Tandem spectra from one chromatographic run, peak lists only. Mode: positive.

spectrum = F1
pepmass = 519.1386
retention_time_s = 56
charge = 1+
(299.0617 100)
(167.0551 40)
(344.9756 20)
(415.0350 17)
(91.0580 15)
(359.0273 13)
(149.0448 12)
(281.0513 10)
(239.0939 8)
(73.0477 4)
(225.0438 3)
(82.9107 3)
(492.5313 3)

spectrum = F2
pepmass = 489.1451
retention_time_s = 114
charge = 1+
(341.0701 100)
(323.0612 55)
(359.0810 27)
(305.0501 17)
(267.0342 11)
(327.1216 10)
(249.0234 9)
(341.1028 9)
(211.0078 9)
(422.4965 6)
(287.0378 5)
(253.0181 5)
(192.9978 5)
(402.3199 4)
(84.0338 3)
(271.0286 3)
(123.0383 3)
(478.0603 3)
(85.9000 3)
(430.1562 3)
(329.2004 3)
(74.9558 3)

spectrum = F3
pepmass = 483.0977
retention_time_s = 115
(319.0289 100)
(337.0384 43)
(301.0182 34)
(283.0078 17)
(236.9860 17)
(190.9812 12)
(255.0167 10)
(218.9764 10)
(273.0227 7)
(208.9923 7)
(111.0445 3)
(339.0558 3)
(329.0993 3)
(291.0345 2)
(264.9986 2)
(157.0644 2)
(82.9127 2)
(465.0549 2)

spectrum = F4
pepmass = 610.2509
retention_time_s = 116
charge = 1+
(252.1226 100)
(222.1120 68)
(355.0700 62)
(239.0941 18)
(299.0620 14)
(285.0095 13)
(610.2443 12)
(191.0705 9)
(250.1075 8)
(91.0577 8)
(167.0555 7)
(221.0852 6)
(373.0792 5)
(448.1940 5)
(415.0380 4)
(161.0598 4)
(167.0700 4)
(582.2921 4)
(149.0441 4)
(331.9026 4)
(600.0565 4)
(460.5448 3)
(220.0976 3)
(104.9962 3)
(251.1145 3)
(104.1331 3)
(227.2527 3)

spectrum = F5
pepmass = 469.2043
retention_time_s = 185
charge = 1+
(469.2048 100)
(334.4139 16)
(334.3709 11)
(271.2986 9)
(422.3610 8)
(53.0588 4)
(50.0313 4)

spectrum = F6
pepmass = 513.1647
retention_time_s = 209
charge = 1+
(485.1679 100)
(513.1657 82)
(237.0278 32)
(219.0176 29)
(467.1546 18)
(334.3783 15)
(341.1275 12)
(271.2828 7)
(356.0013 6)
(213.9579 6)
(116.9076 5)
(167.8945 5)
(82.9138 5)
(246.1617 5)
(81.8859 5)
(82.9192 5)
(94.1277 5)
(60.0906 4)

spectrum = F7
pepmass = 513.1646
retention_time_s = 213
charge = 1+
(485.1687 100)
(513.1636 74)
(219.0182 35)
(237.0276 24)
(334.3609 19)
(467.1568 15)
(82.9116 10)
(334.3247 9)
(271.2839 8)
(429.9696 8)
(486.8787 7)
(271.2574 7)
(138.8237 7)
(216.9028 7)
(82.9167 5)

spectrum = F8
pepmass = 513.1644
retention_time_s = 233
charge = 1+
(265.0234 100)
(365.1275 62)
(347.1149 57)
(205.0019 55)
(334.3458 35)
(158.9963 35)
(144.9807 32)
(334.3046 32)
(177.0069 26)
(305.1052 25)
(223.0121 23)
(467.1580 23)
(485.1726 20)
(271.2330 19)
(162.9912 19)
(283.0335 15)
(323.1159 13)
(463.8094 13)
(448.8362 13)
(154.1259 11)

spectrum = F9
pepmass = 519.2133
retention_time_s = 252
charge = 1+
(473.2055 100)
(519.2114 21)
(329.1633 16)
(311.1525 12)
(293.1422 9)
(177.0547 9)
(353.1622 7)
(455.1940 7)
(217.0743 4)
(334.2026 3)
(334.2393 2)
(235.0852 2)
(491.2148 2)

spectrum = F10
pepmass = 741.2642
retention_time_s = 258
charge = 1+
(367.1061 100)
(413.1114 79)
(385.1169 16)
(247.0642 7)
(219.0175 3)

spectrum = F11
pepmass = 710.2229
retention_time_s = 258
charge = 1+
(338.0443 100)
(384.0862 15)
(382.0712 15)
(378.0239 12)
(165.9714 8)
(183.9803 7)
(55.9353 6)
(371.3149 5)
(505.2777 5)
(318.2510 4)
(553.1295 4)
(283.9322 4)
(310.2576 4)
(53.9157 4)

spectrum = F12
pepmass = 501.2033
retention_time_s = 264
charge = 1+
(335.1526 100)
(265.0226 89)
(205.0020 59)
(321.1423 54)
(158.9964 30)
(353.1625 30)
(501.1986 30)
(163.0747 29)
(455.1949 26)
(223.0121 25)
(321.1091 23)
(293.1427 22)
(143.1066 19)
(144.9808 17)
(177.0072 16)
(334.2404 16)
(283.0335 14)
(219.0189 13)
(162.9918 12)
(334.2800 11)
(235.1680 11)
(395.1725 9)
(127.0388 9)
(85.0291 9)
(82.9119 8)
(382.6562 7)
(96.1117 7)
(129.8286 7)
(166.1982 7)
(141.9017 7)
(84.0207 6)
(311.0819 6)
(78.1134 6)

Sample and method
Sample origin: Tanacetum parthenium
Acquired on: Orbitrap Fusion
Setting: botanical garden, adult live plants
Material: flower
Title: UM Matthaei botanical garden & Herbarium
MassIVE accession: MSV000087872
